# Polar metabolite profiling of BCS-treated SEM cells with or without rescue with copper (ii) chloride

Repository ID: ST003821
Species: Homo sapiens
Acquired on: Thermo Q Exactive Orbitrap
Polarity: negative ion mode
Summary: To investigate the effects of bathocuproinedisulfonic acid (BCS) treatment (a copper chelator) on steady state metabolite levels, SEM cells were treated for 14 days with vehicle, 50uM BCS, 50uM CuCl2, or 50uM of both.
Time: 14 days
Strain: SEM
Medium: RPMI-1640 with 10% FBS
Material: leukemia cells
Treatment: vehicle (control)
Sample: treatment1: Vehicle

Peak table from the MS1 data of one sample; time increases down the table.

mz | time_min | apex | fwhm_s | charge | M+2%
327.002 | 9.59 | 1.1e5 | 7 | - | -
294.055 | 9.59 | 1.0e5 | 9 | - | -
383.084 | 9.61 | 3.8e5 | 7 | - | -
229.959 | 9.61 | 1.7e5 | 24 | - | -
276.073 | 9.61 | 1.3e5 | 8 | - | -
357.047 | 9.61 | 1.3e5 | 12 | - | -
394.923 | 9.61 | 9.8e4 | 58 | - | -
347.062 | 9.61 | 2.8e5 | 17 | - | -
289.068 | 9.61 | 2.4e5 | 10 | - | -
373.078 | 9.61 | 1.9e5 | 12 | - | -
320.011 | 9.61 | 1.8e5 | 10 | - | -
141.019 | 9.61 | 1.6e5 | 54 | - | -
333.068 | 9.61 | 1.5e5 | 18 | - | -
267.072 | 9.61 | 1.4e5 | 16 | - | -
255.051 | 9.61 | 1.2e5 | 9 | - | -
423.080 | 9.61 | 1.1e5 | 15 | - | -
279.073 | 9.61 | 1.1e5 | 9 | - | -
248.078 | 9.61 | 1.1e5 | 7 | - | -
369.047 | 9.63 | 4.6e5 | 21 | 1 | -
476.165 | 9.63 | 1.3e5 | 7 | - | -
287.041 | 9.64 | 3.2e5 | 19 | - | -
327.036 | 9.64 | 1.9e5 | 19 | - | -
397.115 | 9.64 | 1.8e5 | 7 | - | -
303.036 | 9.64 | 1.8e5 | 12 | - | -
498.147 | 9.64 | 1.8e5 | 6 | - | -
183.103 | 9.64 | 1.7e5 | 51 | - | -
185.046 | 9.64 | 1.4e5 | 46 | - | -
135.971 | 9.64 | 1.4e5 | 12 | - | -
578.032 | 9.64 | 1.2e5 | 16 | - | -
103.059 | 9.64 | 1.2e5 | 9 | - | -
179.020 | 9.64 | 1.1e5 | 18 | - | -
351.057 | 9.64 | 1.1e5 | 4 | - | -
293.031 | 9.64 | 1.0e5 | 19 | - | -
431.084 | 9.64 | 9.5e4 | 12 | - | -
226.036 | 9.64 | 9.4e4 | 15 | - | -
490.874 | 9.64 | 9.3e4 | 28 | - | -
291.036 | 9.66 | 2.3e5 | 18 | - | -
307.031 | 9.66 | 2.1e5 | 10 | - | -
329.112 | 9.66 | 1.6e6 | 9 | 1 | -
102.020 | 9.66 | 6.1e5 | 21 | - | -
659.233 | 9.66 | 3.9e5 | 6 | 1 | -
190.036 | 9.66 | 2.5e5 | 33 | - | -
396.970 | 9.66 | 2.3e5 | 6 | - | -
227.020 | 9.66 | 2.3e5 | 12 | - | -
137.024 | 9.66 | 2.2e5 | 74 | - | -
681.218 | 9.66 | 2.0e5 | 6 | 1 | -
203.056 | 9.66 | 1.9e5 | 12 | - | -
842.304 | 9.66 | 1.9e5 | 6 | - | -
96.009 | 9.66 | 1.5e5 | 48 | - | -
146.018 | 9.66 | 1.5e5 | 13 | - | -
145.996 | 9.66 | 1.3e5 | 6 | - | -
138.002 | 9.66 | 1.2e5 | 27 | - | -
170.008 | 9.66 | 1.1e5 | 12 | - | -
351.094 | 9.69 | 3.3e5 | 7 | 1 | -
259.977 | 9.69 | 9.4e4 | 13 | - | -
695.249 | 9.71 | 3.4e5 | 6 | 1 | -
275.041 | 9.71 | 9.9e5 | 20 | 1 | -
181.014 | 9.71 | 6.5e5 | 13 | - | -
242.080 | 9.71 | 2.9e5 | 12 | - | -
159.030 | 9.71 | 2.3e5 | 39 | - | -
154.028 | 9.71 | 2.1e5 | 15 | - | -
139.040 | 9.71 | 1.9e5 | 43 | - | -
218.067 | 9.71 | 1.5e5 | 21 | - | -
92.022 | 9.71 | 1.3e5 | 24 | - | -
118.041 | 9.71 | 9.7e4 | 22 | - | -
534.160 | 9.73 | 1.8e5 | 7 | 1 | -
168.043 | 9.74 | 1.1e6 | 15 | - | -
152.012 | 9.74 | 9.0e5 | 13 | - | -
95.962 | 9.74 | 3.9e5 | 12 | - | -
427.126 | 9.74 | 2.7e5 | 9 | 1 | -
218.035 | 9.74 | 2.3e5 | 12 | - | -
178.036 | 9.74 | 2.1e5 | 15 | - | -
187.098 | 9.74 | 1.6e5 | 218 | - | -
134.046 | 9.74 | 1.5e5 | 9 | - | -
103.040 | 9.74 | 1.0e5 | 9 | - | -
280.036 | 9.76 | 9.7e5 | 9 | 1 | -
548.190 | 9.76 | 4.7e5 | 6 | 1 | 4
91.022 | 9.76 | 1.8e6 | 94 | - | -
78.959 | 9.76 | 1.4e6 | 15 | - | -
130.051 | 9.76 | 1.1e6 | 10 | - | -
122.985 | 9.76 | 1.1e6 | 12 | - | -
228.064 | 9.76 | 2.6e5 | 12 | - | -
88.040 | 9.76 | 2.4e5 | 16 | - | -
365.125 | 9.76 | 2.3e5 | 9 | - | -
98.025 | 9.76 | 2.2e5 | 181 | - | -
226.049 | 9.76 | 1.6e5 | 13 | - | -
156.030 | 9.76 | 1.6e5 | 9 | - | -
160.062 | 9.76 | 1.5e5 | 7 | - | -
731.261 | 9.76 | 1.5e5 | 7 | - | -
243.051 | 9.76 | 1.3e5 | 15 | - | -
278.047 | 9.76 | 1.3e5 | 10 | - | -
112.040 | 9.76 | 1.1e5 | 12 | - | -
461.114 | 9.76 | 1.1e5 | 9 | - | -
449.107 | 9.78 | 1.2e5 | 9 | - | -
283.067 | 9.79 | 3.5e5 | 13 | 1 | -
114.020 | 9.79 | 2.6e5 | 12 | - | -
131.083 | 9.79 | 2.1e5 | 10 | - | -
343.092 | 9.79 | 1.6e5 | 12 | - | -
149.009 | 9.79 | 1.2e5 | 13 | - | -
185.009 | 9.79 | 9.6e4 | 7 | - | -
201.041 | 9.84 | 4.4e5 | 12 | - | -
134.047 | 9.86 | 4.4e5 | 22 | - | -
300.049 | 9.86 | 3.9e5 | 10 | - | -
374.086 | 9.86 | 3.3e5 | 22 | 1 | -
869.194 | 9.86 | 2.3e5 | 9 | - | -
203.020 | 9.86 | 2.0e5 | 19 | - | -
186.953 | 9.86 | 1.9e5 | 16 | - | -
232.946 | 9.86 | 1.6e5 | 12 | - | -
355.052 | 9.86 | 1.4e5 | 12 | - | -
708.106 | 9.86 | 1.2e5 | 6 | - | -
361.022 | 9.86 | 9.7e4 | 15 | - | -
469.084 | 9.88 | 1.3e5 | 10 | - | -
686.125 | 9.89 | 1.5e6 | 11 | 1 | 14
371.047 | 9.89 | 2.8e5 | 14 | - | -
563.986 | 9.89 | 2.2e5 | 16 | 1 | 16
689.130 | 9.89 | 2.1e5 | 9 | - | -
74.991 | 9.89 | 1.3e5 | 65 | - | -
209.009 | 9.89 | 9.9e4 | 12 | - | -
200.174 | 9.89 | 9.6e4 | 18 | - | -
279.939 | 9.91 | 4.3e5 | 10 | 1 | -
123.999 | 9.91 | 7.0e5 | 9 | - | -
171.066 | 9.91 | 2.3e5 | 575 | - | -
461.074 | 9.91 | 1.5e5 | 8 | - | -
392.095 | 9.91 | 1.3e5 | 27 | - | -
155.071 | 9.91 | 1.1e5 | 19 | - | -
99.009 | 9.94 | 1.4e6 | 10 | - | -
236.037 | 9.94 | 6.4e5 | 12 | 2 | -
278.947 | 9.94 | 3.9e5 | 10 | - | -
154.996 | 9.94 | 2.4e5 | 6 | - | -
175.018 | 9.94 | 2.1e5 | 10 | - | -
526.039 | 9.94 | 1.9e5 | 11 | - | -
170.028 | 9.94 | 1.4e5 | 70 | - | -
503.358 | 9.94 | 1.3e5 | 9 | - | -
476.084 | 9.94 | 1.2e5 | 13 | - | -
150.002 | 9.94 | 1.1e5 | 21 | - | -
678.077 | 9.94 | 1.1e5 | 12 | - | -
163.077 | 9.94 | 1.1e5 | 13 | - | -
433.083 | 9.94 | 1.0e5 | 18 | - | -
459.064 | 9.94 | 9.8e4 | 10 | - | -
458.040 | 9.94 | 9.7e4 | 14 | - | -
303.045 | 9.95 | 9.7e4 | 14 | - | -
251.024 | 9.96 | 1.8e6 | 10 | - | -
473.081 | 9.96 | 1.1e6 | 12 | 1 | 10
197.057 | 9.96 | 2.4e5 | 10 | - | -
221.030 | 9.96 | 2.2e5 | 11 | - | -
412.064 | 9.96 | 2.1e5 | 9 | - | -
260.071 | 9.96 | 1.7e5 | 9 | - | -
177.092 | 9.96 | 1.3e5 | 21 | - | -
125.766 | 9.96 | 1.3e5 | 9 | - | -
212.020 | 9.96 | 1.3e5 | 12 | - | -
343.020 | 9.96 | 1.2e5 | 5 | - | -
334.126 | 9.96 | 1.1e5 | 12 | - | -
566.981 | 9.96 | 1.1e5 | 9 | - | -
214.083 | 9.96 | 1.0e5 | 6 | - | -
172.142 | 9.96 | 1.0e5 | 6 | - | -
106.996 | 9.96 | 9.4e4 | 12 | - | -
675.074 | 9.98 | 7.8e5 | 9 | 1 | 13
489.075 | 9.98 | 2.7e5 | 13 | 1 | -
528.040 | 9.98 | 1.0e5 | 15 | - | -
363.034 | 9.98 | 1.6e6 | 12 | 1 | -
148.033 | 9.98 | 1.6e6 | 10 | - | -
525.036 | 9.98 | 6.2e5 | 15 | - | -
219.051 | 9.98 | 5.7e5 | 13 | - | -
226.083 | 9.98 | 2.0e5 | 9 | - | -
252.526 | 9.98 | 2.0e5 | 9 | - | -
697.055 | 9.98 | 1.9e5 | 9 | 1 | -
181.992 | 9.98 | 1.9e5 | 22 | - | -
201.113 | 9.98 | 1.8e5 | 82 | - | -
286.050 | 9.98 | 1.5e5 | 10 | - | -
319.040 | 9.98 | 1.5e5 | 9 | - | -
179.020 | 9.98 | 1.3e5 | 9 | - | -
354.073 | 9.98 | 1.1e5 | 12 | - | -
237.538 | 9.98 | 1.0e5 | 7 | - | -
546.099 | 9.98 | 1.0e5 | 15 | - | -
251.526 | 10.01 | 4.8e5 | 8 | - | -
717.068 | 10.01 | 2.6e5 | 13 | - | -
858.141 | 10.01 | 1.5e5 | 9 | - | -
415.073 | 10.01 | 1.5e5 | 4 | - | -
135.971 | 10.01 | 1.1e5 | 9 | - | -
382.080 | 10.01 | 1.1e5 | 18 | - | -
248.049 | 10.01 | 1.0e5 | 7 | - | -
411.078 | 10.01 | 9.4e4 | 7 | - | -
381.045 | 10.03 | 8.6e5 | 14 | 1 | -
425.003 | 10.03 | 5.7e5 | 21 | - | -
125.024 | 10.03 | 3.3e5 | 13 | - | -
191.010 | 10.03 | 3.2e5 | 6 | - | -
169.087 | 10.03 | 2.2e5 | 578 | - | -
129.014 | 10.03 | 1.8e5 | 10 | - | -
146.025 | 10.03 | 1.5e5 | 128 | - | -
208.046 | 10.03 | 1.3e5 | 21 | - | -
96.009 | 10.03 | 1.3e5 | 34 | - | -
129.059 | 10.03 | 1.2e5 | 7 | - | -
403.062 | 10.06 | 4.4e5 | 18 | - | -
147.077 | 10.06 | 1.6e5 | 12 | - | -
259.010 | 10.06 | 1.5e5 | 10 | - | -
399.042 | 10.06 | 1.2e5 | 28 | - | -
113.061 | 10.06 | 1.1e5 | 121 | - | -
412.051 | 10.06 | 9.6e4 | 14 | - | -
164.056 | 10.08 | 9.3e5 | 22 | - | -
584.125 | 10.08 | 4.9e5 | 13 | 1 | -
566.114 | 10.08 | 3.0e5 | 16 | 1 | -
128.980 | 10.08 | 1.5e5 | 7 | - | -
213.002 | 10.08 | 1.5e5 | 10 | - | -
735.077 | 10.08 | 1.2e5 | 10 | - | -
225.041 | 10.08 | 1.1e5 | 10 | - | -
259.022 | 10.08 | 1.1e5 | 13 | - | -
269.030 | 10.08 | 9.7e4 | 12 | - | -
291.160 | 10.08 | 9.4e4 | 13 | - | -
130.023 | 10.11 | 1.7e6 | 21 | 1 | -
384.050 | 10.11 | 9.5e5 | 18 | - | -
245.030 | 10.11 | 9.1e5 | 13 | 1 | -
71.014 | 10.11 | 6.7e5 | 16 | - | -
152.981 | 10.11 | 6.1e5 | 28 | - | -
130.999 | 10.11 | 3.9e5 | 25 | - | -
602.135 | 10.11 | 1.8e5 | 12 | 1 | -
129.015 | 10.11 | 1.5e5 | 12 | - | -
358.994 | 10.11 | 1.1e5 | 10 | - | -
439.014 | 10.11 | 1.0e5 | 15 | - | -
110.025 | 10.11 | 9.9e4 | 7 | - | -
118.041 | 10.11 | 9.6e4 | 9 | - | -
402.107 | 10.11 | 9.5e4 | 19 | - | -
428.057 | 10.13 | 1.8e6 | 16 | 1 | 4
361.039 | 10.13 | 2.5e5 | 16 | - | -
586.993 | 10.13 | 2.4e5 | 23 | - | -
441.049 | 10.13 | 6.4e5 | 14 | - | -
443.014 | 10.13 | 5.9e5 | 20 | - | -
133.014 | 10.13 | 4.1e5 | 15 | - | -
441.070 | 10.13 | 2.6e5 | 19 | - | -
423.059 | 10.13 | 2.2e5 | 22 | - | -
142.999 | 10.13 | 1.8e5 | 37 | - | -
199.098 | 10.13 | 1.7e5 | 71 | - | -
177.092 | 10.13 | 1.6e5 | 96 | - | -
177.004 | 10.13 | 1.2e5 | 13 | - | -
231.015 | 10.13 | 1.2e5 | 13 | - | -
216.020 | 10.13 | 1.1e5 | 13 | - | -
102.028 | 10.13 | 9.6e4 | 7 | - | -
405.029 | 10.15 | 3.7e5 | 18 | - | -
343.029 | 10.15 | 3.0e5 | 19 | 1 | -
193.014 | 10.16 | 1.6e6 | 15 | 1 | -
83.014 | 10.16 | 9.0e5 | 24 | - | -
423.039 | 10.16 | 7.6e5 | 16 | 1 | 93
217.016 | 10.16 | 4.5e5 | 25 | - | -
421.073 | 10.16 | 2.9e5 | 16 | - | -
281.028 | 10.16 | 2.8e5 | 20 | - | -
461.024 | 10.16 | 2.2e5 | 16 | - | -
190.951 | 10.16 | 1.8e5 | 15 | - | -
505.031 | 10.16 | 1.7e5 | 13 | - | -
139.023 | 10.16 | 1.4e5 | 57 | - | -
122.033 | 10.16 | 1.1e5 | 7 | - | -
263.017 | 10.16 | 1.0e5 | 7 | - | -
390.037 | 10.18 | 1.3e6 | 20 | - | -
346.047 | 10.18 | 2.5e5 | 9 | - | -
323.029 | 10.18 | 1.6e5 | 9 | - | -
365.054 | 10.18 | 1.7e6 | 10 | 1 | 3
347.043 | 10.18 | 1.2e6 | 7 | 1 | -
407.028 | 10.18 | 5.4e5 | 25 | - | -
364.057 | 10.18 | 4.2e5 | 12 | - | -
294.994 | 10.18 | 4.2e5 | 25 | - | -
385.052 | 10.18 | 3.1e5 | 16 | - | -
112.012 | 10.18 | 2.9e5 | 21 | - | -
520.990 | 10.18 | 2.5e5 | 13 | 1 | -
487.021 | 10.18 | 2.3e5 | 16 | 1 | -
382.068 | 10.18 | 2.0e5 | 30 | - | -
417.050 | 10.18 | 1.8e5 | 16 | - | -
135.971 | 10.18 | 1.8e5 | 23 | - | -
380.053 | 10.18 | 1.8e5 | 10 | - | -
251.018 | 10.18 | 1.8e5 | 13 | - | -
197.009 | 10.18 | 1.8e5 | 21 | - | -
351.038 | 10.18 | 1.6e5 | 33 | - | -
205.035 | 10.18 | 1.6e5 | 13 | - | -
239.020 | 10.18 | 1.6e5 | 9 | - | -
173.026 | 10.18 | 1.4e5 | 18 | - | -
113.005 | 10.18 | 1.4e5 | 19 | - | -
346.056 | 10.18 | 1.3e5 | 16 | - | -
444.017 | 10.18 | 1.2e5 | 16 | - | -
303.053 | 10.18 | 1.2e5 | 4 | - | -
74.991 | 10.18 | 1.1e5 | 10 | - | -
84.009 | 10.18 | 1.0e5 | 39 | - | -
86.033 | 10.18 | 1.0e5 | 13 | - | -
199.134 | 10.18 | 1.0e5 | 140 | - | -
321.064 | 10.18 | 9.5e4 | 4 | - | -
640.033 | 10.20 | 1.2e5 | 12 | - | -
195.030 | 10.21 | 2.7e5 | 12 | - | -
385.022 | 10.21 | 2.6e5 | 9 | - | -
389.057 | 10.21 | 2.1e5 | 16 | - | -
406.032 | 10.21 | 1.8e5 | 27 | - | -
362.042 | 10.21 | 1.6e5 | 10 | - | -
99.045 | 10.21 | 1.4e5 | 57 | - | -
169.016 | 10.21 | 1.2e5 | 13 | - | -
466.002 | 10.21 | 1.1e5 | 13 | - | -
293.997 | 10.21 | 1.1e5 | 24 | - | -
442.053 | 10.21 | 1.1e5 | 13 | - | -
313.044 | 10.21 | 1.0e5 | 6 | - | -
243.015 | 10.21 | 9.7e4 | 4 | - | -
189.004 | 10.21 | 9.6e4 | 12 | - | -
397.043 | 10.22 | 9.3e5 | 12 | - | -
258.038 | 10.22 | 1.1e5 | 9 | - | -
217.035 | 10.23 | 1.5e6 | 24 | - | -
302.534 | 10.23 | 1.5e6 | 9 | 2 | -
379.032 | 10.23 | 6.6e5 | 10 | 1 | -
113.024 | 10.23 | 6.4e5 | 13 | - | -
71.014 | 10.23 | 5.2e5 | 9 | - | -
403.033 | 10.23 | 3.7e5 | 9 | 1 | -
179.020 | 10.23 | 2.9e5 | 15 | - | -
820.088 | 10.23 | 2.8e5 | 12 | 1 | -
396.047 | 10.23 | 2.4e5 | 12 | - | -
185.046 | 10.23 | 1.9e5 | 13 | - | -
378.036 | 10.23 | 1.8e5 | 10 | - | -
377.017 | 10.23 | 1.7e5 | 19 | - | -
173.046 | 10.23 | 1.5e5 | 35 | - | -
177.041 | 10.23 | 1.1e5 | 15 | - | -
361.018 | 10.25 | 5.9e5 | 9 | 1 | -
435.058 | 10.25 | 1.8e5 | 10 | - | -
76.970 | 10.25 | 6.7e5 | 190 | - | -
628.060 | 10.25 | 2.8e5 | 12 | 1 | -
168.991 | 10.25 | 2.3e5 | 10 | - | -
139.004 | 10.25 | 2.3e5 | 12 | - | -
116.983 | 10.25 | 1.8e5 | 13 | - | -
395.028 | 10.25 | 1.8e5 | 22 | - | -
147.035 | 10.25 | 1.7e5 | 7 | - | -
213.002 | 10.25 | 1.5e5 | 12 | - | -
398.047 | 10.25 | 1.4e5 | 10 | - | -
185.009 | 10.25 | 1.1e5 | 18 | - | -
613.143 | 10.28 | 5.0e5 | 9 | 1 | 6
341.073 | 10.28 | 3.8e5 | 36 | 1 | -
81.046 | 10.28 | 2.3e5 | 296 | - | -
218.039 | 10.28 | 1.7e5 | 22 | - | -
453.090 | 10.28 | 1.4e5 | 38 | - | -
313.004 | 10.30 | 1.6e5 | 37 | - | -
157.014 | 10.30 | 4.9e5 | 10 | - | -
456.009 | 10.32 | 2.1e5 | 11 | 1 | -
437.998 | 10.32 | 1.2e5 | 11 | - | -
390.982 | 10.33 | 2.9e5 | 30 | - | -
247.976 | 10.33 | 2.3e5 | 12 | - | -
231.051 | 10.35 | 5.6e5 | 12 | 1 | -
175.025 | 10.35 | 2.8e5 | 14 | - | -
481.039 | 10.35 | 2.3e5 | 9 | 1 | -
381.543 | 10.35 | 1.3e5 | 9 | - | -
249.025 | 10.35 | 1.3e5 | 21 | - | -
189.041 | 10.35 | 1.3e5 | 23 | - | -
321.026 | 10.37 | 2.9e5 | 12 | - | -
641.947 | 10.37 | 2.1e5 | 11 | 1 | 19
459.981 | 10.37 | 1.4e5 | 12 | - | -
454.572 | 10.37 | 9.4e4 | 9 | - | -
247.031 | 10.38 | 3.5e5 | 14 | - | -
232.964 | 10.38 | 1.6e5 | 11 | - | -
207.051 | 10.38 | 1.5e5 | 15 | - | -
74.991 | 10.38 | 1.3e5 | 126 | - | -
492.950 | 10.40 | 1.5e5 | 9 | 1 | -
154.981 | 10.40 | 1.4e6 | 12 | 1 | -
200.974 | 10.40 | 8.7e5 | 14 | - | -
367.089 | 10.40 | 2.4e5 | 24 | - | -
124.023 | 10.40 | 1.8e5 | 57 | - | -
122.482 | 10.40 | 1.7e5 | 12 | - | -
201.113 | 10.40 | 1.7e5 | 474 | - | -
141.092 | 10.40 | 1.5e5 | 298 | - | -
311.062 | 10.40 | 1.0e5 | 24 | - | -
295.046 | 10.40 | 1.0e5 | 9 | - | -
79.957 | 10.40 | 9.8e4 | 11 | - | -
245.961 | 10.40 | 9.8e4 | 6 | - | -
453.994 | 10.42 | 3.0e5 | 9 | 1 | -
207.015 | 10.43 | 1.4e6 | 14 | 1 | -
267.953 | 10.43 | 2.6e5 | 15 | - | -
372.971 | 10.43 | 2.1e5 | 27 | - | -
514.932 | 10.43 | 2.0e5 | 9 | 1 | -
166.996 | 10.43 | 1.7e5 | 11 | - | -
377.035 | 10.43 | 1.5e5 | 9 | 2 | -
279.015 | 10.43 | 1.3e5 | 15 | - | -
216.969 | 10.43 | 1.1e5 | 11 | - | -
228.997 | 10.46 | 2.8e5 | 11 | - | -
265.057 | 10.46 | 2.8e5 | 15 | - | -
755.081 | 10.46 | 2.5e5 | 12 | - | -
261.062 | 10.46 | 2.3e5 | 14 | - | -
310.989 | 10.46 | 1.1e5 | 10 | - | -
231.028 | 10.47 | 9.6e4 | 12 | - | -
198.954 | 10.48 | 1.6e5 | 24 | - | -
297.025 | 10.48 | 1.1e5 | 20 | - | -
258.921 | 10.50 | 1.8e5 | 15 | - | -
171.030 | 10.51 | 2.5e5 | 14 | - | -
359.062 | 10.51 | 1.5e5 | 21 | - | -
183.030 | 10.51 | 1.4e5 | 21 | - | -
305.052 | 10.53 | 3.0e5 | 20 | - | -
242.031 | 10.53 | 2.1e5 | 15 | - | -
166.015 | 10.53 | 1.5e5 | 56 | - | -
118.051 | 10.53 | 1.2e5 | 18 | - | -
227.020 | 10.56 | 2.5e5 | 12 | - | -
154.947 | 10.56 | 2.4e5 | 39 | - | -
232.925 | 10.56 | 1.2e5 | 17 | - | -
261.109 | 10.56 | 1.2e5 | 11 | - | -
162.041 | 10.56 | 9.4e4 | 12 | - | -
297.883 | 10.58 | 2.3e5 | 52 | 1 | -
409.099 | 10.58 | 3.4e5 | 14 | - | -
391.089 | 10.60 | 4.1e5 | 14 | - | -
149.024 | 10.61 | 3.5e5 | 17 | - | -
363.057 | 10.61 | 1.1e5 | 30 | - | -
301.057 | 10.61 | 9.7e4 | 24 | - | -
333.060 | 10.63 | 1.8e6 | 8 | 1 | -
235.046 | 10.63 | 6.0e5 | 12 | 1 | -
182.010 | 10.63 | 5.5e5 | 18 | 1 | -
361.007 | 10.63 | 3.1e5 | 12 | - | -
